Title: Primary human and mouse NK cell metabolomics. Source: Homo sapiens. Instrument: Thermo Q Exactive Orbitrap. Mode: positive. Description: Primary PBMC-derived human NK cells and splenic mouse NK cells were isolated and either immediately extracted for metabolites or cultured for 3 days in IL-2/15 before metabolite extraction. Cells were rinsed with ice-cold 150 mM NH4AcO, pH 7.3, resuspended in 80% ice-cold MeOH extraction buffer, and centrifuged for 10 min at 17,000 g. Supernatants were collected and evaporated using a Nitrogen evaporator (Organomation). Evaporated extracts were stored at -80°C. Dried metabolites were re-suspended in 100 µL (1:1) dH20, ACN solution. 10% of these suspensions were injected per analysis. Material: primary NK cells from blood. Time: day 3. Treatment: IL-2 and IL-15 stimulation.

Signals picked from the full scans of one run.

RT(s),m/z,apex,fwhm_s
104,824.649,8.8e4,20
104,141.091,8.1e4,36
104,779.576,8.0e4,23
107,153.091,1.1e5,23
107,197.153,9.0e4,20
107,115.076,7.3e4,30
110,383.217,1.1e5,170
116,984.554,1.2e5,9
116,313.175,8.5e4,16
116,183.101,7.2e4,9
116,400.243,7.2e4,13
119,124.087,9.9e4,13
119,193.133,8.3e4,10
119,140.107,6.9e4,71
123,186.112,1.1e5,10
123,324.084,1.0e5,10
123,90.092,9.7e4,74
123,88.076,8.9e4,133
123,124.112,8.3e4,16
123,212.104,8.3e4,35
123,142.086,7.4e4,33
123,225.159,7.0e4,13
123,187.096,6.0e4,10
123,257.149,5.5e4,13
123,166.086,4.7e4,10
123,154.086,4.4e4,36
123,228.123,4.4e4,10
123,117.091,4.1e4,16
126,212.086,1.1e5,13
126,213.094,8.5e4,39
126,186.123,7.8e4,36
126,531.501,6.1e4,20
126,357.155,5.9e4,13
126,227.175,4.4e4,20
126,158.081,3.6e4,23
126,213.123,3.0e4,16
126,136.076,2.9e4,16
126,382.342,2.7e4,20
126,331.988,1.9e4,29
129,445.164,9.1e4,20
129,319.504,6.7e4,20
129,423.182,4.5e4,23
129,212.033,3.0e4,26
129,725.556,2.8e4,20
129,326.377,2.2e4,13
129,98.097,2.1e4,45
129,774.539,1.6e4,20
129,279.158,1.5e4,182
129,190.050,1.4e4,65
132,151.096,1.1e5,26
132,172.097,8.0e4,23
132,124.076,4.4e4,16
132,153.138,4.4e4,16
132,125.107,4.3e4,58
132,368.424,2.2e4,16
132,154.097,1.8e4,13
132,833.239,1.6e4,13
132,209.068,1.5e4,36
132,341.304,1.3e4,29
132,94.065,1.2e4,62
136,139.123,8.8e4,19
136,138.091,7.0e4,16
136,143.081,5.2e4,20
136,224.175,3.7e4,32
136,152.070,3.7e4,29
136,368.351,3.1e4,13
136,298.346,2.7e4,26
136,174.055,2.5e4,20
136,206.139,2.3e4,29
136,419.315,2.0e4,227
136,366.336,1.8e4,13
136,122.060,1.5e4,36
136,131.118,1.4e4,36
139,243.087,6.4e4,20
139,208.154,3.6e4,36
139,131.081,2.5e4,26
139,110.060,2.5e4,26
139,265.069,2.3e4,20
139,115.964,1.7e4,82
139,191.128,1.4e4,127
139,245.193,9.5e3,137
142,181.072,1.1e5,20
142,279.092,4.5e4,55
142,312.362,3.9e4,19
142,430.388,3.9e4,16
142,342.336,3.8e4,20
142,181.108,3.7e4,23
142,174.022,3.7e4,36
142,147.055,3.0e4,13
142,112.116,2.8e4,85
142,157.049,2.5e4,13
142,381.296,1.8e4,91
142,367.376,1.3e4,91
142,354.311,1.3e4,19
142,197.153,1.2e4,182
142,227.164,1.1e4,91
142,137.132,1.0e4,62
142,401.247,8.5e3,26
145,86.060,6.4e4,42
145,113.109,1.7e4,72
